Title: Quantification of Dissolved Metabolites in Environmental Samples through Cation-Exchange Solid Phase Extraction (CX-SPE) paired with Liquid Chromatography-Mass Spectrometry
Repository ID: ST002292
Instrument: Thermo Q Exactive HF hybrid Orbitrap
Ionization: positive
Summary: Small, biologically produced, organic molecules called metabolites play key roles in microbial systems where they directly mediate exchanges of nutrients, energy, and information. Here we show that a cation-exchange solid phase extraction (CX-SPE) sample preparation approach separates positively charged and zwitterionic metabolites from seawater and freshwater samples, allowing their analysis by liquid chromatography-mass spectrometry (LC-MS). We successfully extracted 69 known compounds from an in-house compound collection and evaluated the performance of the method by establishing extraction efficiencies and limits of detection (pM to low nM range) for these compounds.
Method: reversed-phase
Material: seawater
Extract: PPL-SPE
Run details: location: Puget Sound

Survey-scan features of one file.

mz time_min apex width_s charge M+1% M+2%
177.055 1.32 1.6e5 104 - - -
133.086 1.32 1.3e5 3 - - -
272.113 1.32 1.1e5 6 - - -
201.110 1.32 1.1e5 4 - - -
195.123 1.32 9.4e4 3 - - -
145.086 1.32 7.5e4 5 - - -
245.096 1.32 7.2e4 4 - - -
248.128 1.32 7.0e4 15 - - -
201.147 1.33 1.4e5 3 - - -
223.097 1.33 1.0e5 24 - - -
209.139 1.33 1.0e5 2 - - -
285.108 1.33 7.2e4 8 - - -
398.109 1.33 6.9e4 19 - - -
223.108 1.33 2.3e5 3 - - -
231.121 1.33 1.6e5 3 - - -
362.145 1.33 1.0e5 42 - - -
332.134 1.33 8.5e4 57 - - -
444.151 1.33 7.9e4 5 - - -
255.086 1.33 7.7e4 45 - - -
208.028 1.33 7.3e4 1 - - -
383.098 1.33 7.2e4 12 - - -
337.103 1.33 6.9e4 2 - - -
311.077 1.33 6.7e4 2 - - -
313.103 1.33 6.7e4 6 - - -
370.150 1.33 6.6e4 3 - - -
278.160 1.34 2.7e5 5 - - -
283.129 1.34 2.2e5 9 - - -
360.129 1.34 1.3e5 49 - - -
274.177 1.34 1.1e5 3 - - -
273.926 1.34 1.0e5 2 - - -
310.140 1.34 9.6e4 5 - - -
299.161 1.34 7.5e4 3 - - -
119.086 1.34 7.3e4 17 - - -
169.086 1.34 2.5e5 7 - - -
235.118 1.34 1.5e5 3 - - -
325.140 1.34 1.4e5 56 - - -
221.092 1.34 7.6e4 6 - - -
159.102 1.34 7.6e4 7 - - -
124.087 1.34 7.4e4 8 - - -
346.198 1.34 7.2e4 2 - - -
299.077 1.34 7.2e4 7 - - -
178.123 1.35 3.0e5 7 - - -
316.197 1.35 2.1e5 4 - - -
198.113 1.35 1.2e5 7 - - -
237.087 1.35 1.1e5 13 - - -
343.103 1.35 9.0e4 47 - - -
197.092 1.35 8.9e4 2 - - -
258.134 1.35 8.5e4 17 - - -
324.108 1.35 7.2e4 1 - - -
375.119 1.35 7.1e4 1 - - -
291.084 1.35 6.8e4 2 - - -
131.071 1.35 6.4e4 3 - - -
136.112 1.35 2.9e5 3 - - -
342.119 1.35 1.1e5 54 - - -
321.152 1.35 9.2e4 3 - - -
292.139 1.35 8.2e4 17 - - -
264.108 1.35 7.1e4 2 - - -
144.139 1.35 6.9e4 4 - - -
150.085 1.36 2.3e5 3 - - -
207.065 1.36 1.1e5 3 - - -
381.130 1.36 9.4e4 46 - - -
430.135 1.36 9.3e4 48 - - -
115.039 1.36 9.2e4 4 - - -
303.142 1.36 8.0e4 4 - - -
367.151 1.36 7.9e4 44 - - -
271.082 1.36 7.9e4 25 - - -
325.092 1.36 7.7e4 37 - - -
341.124 1.36 7.0e4 2 - - -
239.140 1.36 6.5e4 3 - - -
115.076 1.37 3.8e5 9 - - -
153.052 1.37 3.7e5 3 - - -
126.039 1.37 3.7e5 3 - - -
135.044 1.37 3.0e5 4 - - -
201.034 1.37 2.2e5 3 - - -
187.028 1.37 2.2e5 3 - - -
226.016 1.37 1.4e5 2 - - -
146.552 1.37 1.2e5 4 - - -
199.097 1.37 1.0e5 6 - - -
212.067 1.37 8.0e4 2 - - -
142.098 1.37 7.9e4 2 - - -
310.165 1.37 7.8e4 8 - - -
118.050 1.37 7.6e4 3 - - -
242.061 1.37 7.6e4 3 - - -
157.086 1.37 3.9e5 3 - - -
123.536 1.37 2.1e5 3 - - -
114.531 1.37 2.0e5 3 - - -
197.079 1.37 1.7e5 3 - - -
194.104 1.37 1.6e5 3 - - -
116.017 1.37 1.4e5 3 - - -
127.051 1.37 1.1e5 2 - - -
195.077 1.37 1.1e5 5 - - -
236.149 1.37 8.6e4 2 - - -
251.071 1.37 8.0e4 3 - - -
188.092 1.37 7.5e4 2 - - -
208.097 1.37 6.7e4 8 - - -
246.055 1.38 3.7e5 3 - - -
157.050 1.38 3.3e5 3 - - -
125.071 1.38 1.6e5 3 - - -
265.071 1.38 1.1e5 2 - - -
376.161 1.38 6.7e4 10 - - -
